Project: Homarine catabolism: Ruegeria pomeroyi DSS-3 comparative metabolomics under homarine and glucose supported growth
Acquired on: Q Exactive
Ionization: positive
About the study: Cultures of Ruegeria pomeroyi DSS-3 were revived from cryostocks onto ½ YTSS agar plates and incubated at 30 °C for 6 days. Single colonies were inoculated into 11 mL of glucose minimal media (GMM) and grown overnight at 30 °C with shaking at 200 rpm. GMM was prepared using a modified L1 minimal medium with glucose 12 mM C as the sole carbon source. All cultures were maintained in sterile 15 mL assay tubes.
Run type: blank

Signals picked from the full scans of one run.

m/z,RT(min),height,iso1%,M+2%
719.058,9.75,1.3e6,-,-
607.060,9.75,3.5e5,-,-
550.063,9.75,3.4e5,-,-
660.064,9.75,2.5e5,-,-
442.060,9.75,2.0e5,26,-
495.063,9.75,1.7e5,-,-
339.048,9.75,1.6e5,-,-
554.057,9.77,5.8e5,-,-
336.053,9.77,4.1e5,-,-
418.553,9.77,1.6e5,-,-
340.047,9.78,7.0e5,-,-
177.044,9.78,6.1e5,-,-
179.041,9.78,5.9e5,-,-
444.057,9.78,5.7e5,33,-
501.054,9.78,4.7e5,8,-
605.063,9.78,3.2e5,-,-
342.044,9.78,2.9e5,-,-
556.055,9.78,2.5e5,38,26
609.058,9.78,1.9e5,-,-
338.050,9.80,8.1e5,-,-
446.054,9.80,6.8e5,-,-
555.056,9.80,3.5e5,-,-
721.055,9.83,4.0e5,-,-
60.058,9.84,1.8e5,-,-
118.065,9.97,2.4e5,-,-
102.128,10.03,9.1e5,8,-
143.082,10.05,2.2e5,7,-
98.061,10.10,1.6e6,6,-
144.066,10.10,1.6e6,7,-
162.076,10.11,1.7e7,7,1
116.071,10.11,6.7e5,4,42
158.154,10.16,2.9e5,-,-
80.949,10.16,2.5e5,-,-
114.092,10.16,1.9e5,-,-
190.107,10.17,3.3e5,-,-
104.071,10.22,4.2e6,5,1
118.065,10.24,2.3e5,-,-
86.061,10.27,3.4e5,-,-
114.092,10.30,1.7e5,-,-
106.087,10.30,1.6e5,-,-
234.077,10.43,4.6e5,-,-
174.011,10.51,2.6e5,-,-
152.029,10.51,2.2e5,-,-
130.047,10.53,8.7e5,3,5
60.058,10.73,1.7e5,-,-
128.954,10.79,1.7e5,-,-
97.077,10.83,5.3e5,-,-
98.072,10.83,4.4e5,-,-
87.092,10.83,4.4e5,-,-
111.092,10.83,2.6e5,-,-
126.103,10.83,2.2e5,-,-
112.087,10.83,2.2e5,-,-
95.061,10.83,2.1e5,-,-
124.087,10.83,1.7e5,-,-
140.082,10.83,1.7e5,-,-
117.103,10.83,1.6e5,-,-
141.074,10.83,1.6e5,-,-
110.072,10.83,1.5e5,-,-
122.072,10.83,1.5e5,-,-
103.087,10.83,1.5e5,-,-
117.066,10.83,1.4e5,-,-
129.066,10.83,1.4e5,-,-
114.092,10.86,1.8e5,-,-
169.127,10.88,4.2e5,10,-
181.127,10.88,3.2e5,-,-
138.088,10.91,3.1e5,-,-
118.065,10.92,2.9e5,15,-
93.074,11.14,6.5e6,3,1
114.092,11.14,1.8e5,-,-
137.038,11.14,1.5e5,-,-
134.100,11.15,1.6e5,-,-
118.065,11.22,2.8e5,-,-
191.040,11.22,1.4e5,-,-
169.058,11.23,6.6e5,6,-
171.076,11.23,3.7e5,8,-
147.076,11.25,7.5e6,5,1
130.050,11.25,4.3e6,6,1
84.045,11.25,9.0e5,6,-
101.071,11.25,1.6e5,-,-
60.058,11.26,1.8e5,-,-
375.038,11.31,4.1e5,11,-
353.056,11.33,2.3e6,11,2
453.015,11.34,2.4e5,14,-
431.033,11.36,3.4e5,15,4
114.092,11.38,1.8e5,-,-
192.024,11.71,4.4e5,-,-
148.060,11.74,1.1e7,5,1
130.050,11.74,2.2e6,5,1
84.045,11.74,1.4e6,5,-
102.055,11.74,4.5e5,5,-
171.076,11.74,2.4e5,10,-
226.038,11.74,2.3e5,-,-
60.058,11.74,1.9e5,-,-
62.061,11.76,8.5e5,-,-
114.092,11.80,2.0e5,-,-
377.146,11.87,7.5e6,1,2
372.190,11.88,2.1e6,1,3
376.142,11.88,1.0e6,-,-
393.120,11.88,5.5e5,-,-
371.187,11.88,2.7e5,-,-
144.982,11.93,6.9e5,-,-
146.980,11.93,3.1e5,-,-
97.077,11.93,2.3e5,-,-
87.092,11.93,1.8e5,-,-
64.017,11.94,4.1e5,3,-
60.058,11.94,2.1e5,-,-
72.082,11.94,1.4e5,-,-
346.010,11.98,6.0e5,11,-
118.065,11.99,3.6e5,-,-
210.037,12.05,2.0e5,9,-
123.041,12.18,1.5e5,-,-
167.023,12.37,4.2e5,4,-
60.058,12.40,1.5e5,-,-
173.031,12.47,4.2e5,4,5
216.995,12.47,2.4e5,-,-
123.041,12.53,1.7e5,-,-
377.146,12.70,2.2e6,1,2
393.120,12.70,1.9e5,-,-
372.190,12.72,6.7e5,-,-
60.058,12.72,1.8e5,-,-
376.142,12.73,2.9e5,-,-
118.065,12.73,2.6e5,-,-
114.092,12.78,1.8e5,-,-
118.065,13.03,2.3e5,-,-
62.983,13.06,1.4e5,-,-
105.043,13.25,1.4e5,-,-
118.065,13.28,2.2e5,-,-
62.983,13.33,1.5e5,-,-
84.064,13.46,1.6e5,-,-
128.954,13.50,5.5e5,-,-
144.928,13.51,1.7e5,-,-
60.058,13.55,1.7e5,-,-
114.092,13.58,1.8e5,-,-
391.032,13.60,1.7e5,-,-
369.051,13.61,4.9e5,12,-
118.065,13.61,2.9e5,-,-
164.067,13.66,3.8e5,12,-
180.044,13.68,3.4e5,-,-
118.065,13.84,2.6e5,-,-
118.065,13.93,2.6e5,-,-
164.921,13.96,2.5e5,-,-
183.965,13.98,1.4e5,-,-
142.939,13.99,3.3e5,-,-
262.888,13.99,2.3e5,-,-
118.065,14.03,2.7e5,-,-
60.058,14.11,1.7e5,-,-
118.065,14.21,2.5e5,-,-
60.058,14.26,2.2e5,-,-
252.977,14.26,1.8e5,-,-
133.028,14.27,7.2e6,-,-
248.022,14.27,3.5e6,0,9
363.016,14.27,1.1e6,-,-
230.995,14.27,9.2e5,-,-
478.010,14.27,7.8e5,7,18
593.004,14.27,7.7e5,8,23
707.998,14.27,4.3e5,13,29
135.024,14.27,3.4e5,-,-
118.065,14.27,2.4e5,-,-
260.001,14.27,1.9e5,10,-
822.992,14.27,1.7e5,30,36
137.983,14.29,2.2e5,-,-
142.939,14.53,3.5e5,-,-
262.888,14.53,2.3e5,-,-
118.065,14.56,2.9e5,-,-
183.965,14.56,1.7e5,-,-
104.071,14.68,9.2e5,5,-
118.065,14.70,3.1e5,-,-
62.061,14.75,6.6e5,-,-
118.065,14.76,2.9e5,-,-
164.921,14.80,2.5e5,-,-
118.065,14.83,3.1e5,-,-
114.092,14.85,2.0e5,-,-
147.100,14.88,3.2e5,-,-
148.106,15.05,3.8e6,-,-
165.133,15.05,1.0e6,-,-
118.065,15.08,4.3e5,-,-
87.092,15.08,2.4e5,-,-
97.077,15.08,2.0e5,-,-
156.991,15.08,1.9e5,-,-
111.092,15.08,1.8e5,-,-
149.109,15.11,4.2e5,-,-
74.097,15.24,2.2e6,-,-
60.058,15.32,1.8e5,-,-
64.017,15.32,1.7e5,-,-
118.065,15.65,2.7e5,-,-
118.065,15.82,2.8e5,-,-
114.092,15.86,2.0e5,-,-
118.065,16.00,2.9e5,-,-
114.092,16.02,1.9e5,-,-
118.065,16.12,3.0e5,-,-
144.928,16.13,1.5e5,-,-
60.058,16.25,1.8e5,-,-
118.065,16.28,2.8e5,-,-
118.065,16.71,3.0e5,-,-
60.058,16.91,2.0e5,-,-
94.066,16.94,3.5e5,-,-
118.065,17.10,3.1e5,-,-
60.058,17.18,2.1e5,-,-
118.065,17.27,3.1e5,-,-
114.092,17.27,2.0e5,-,-
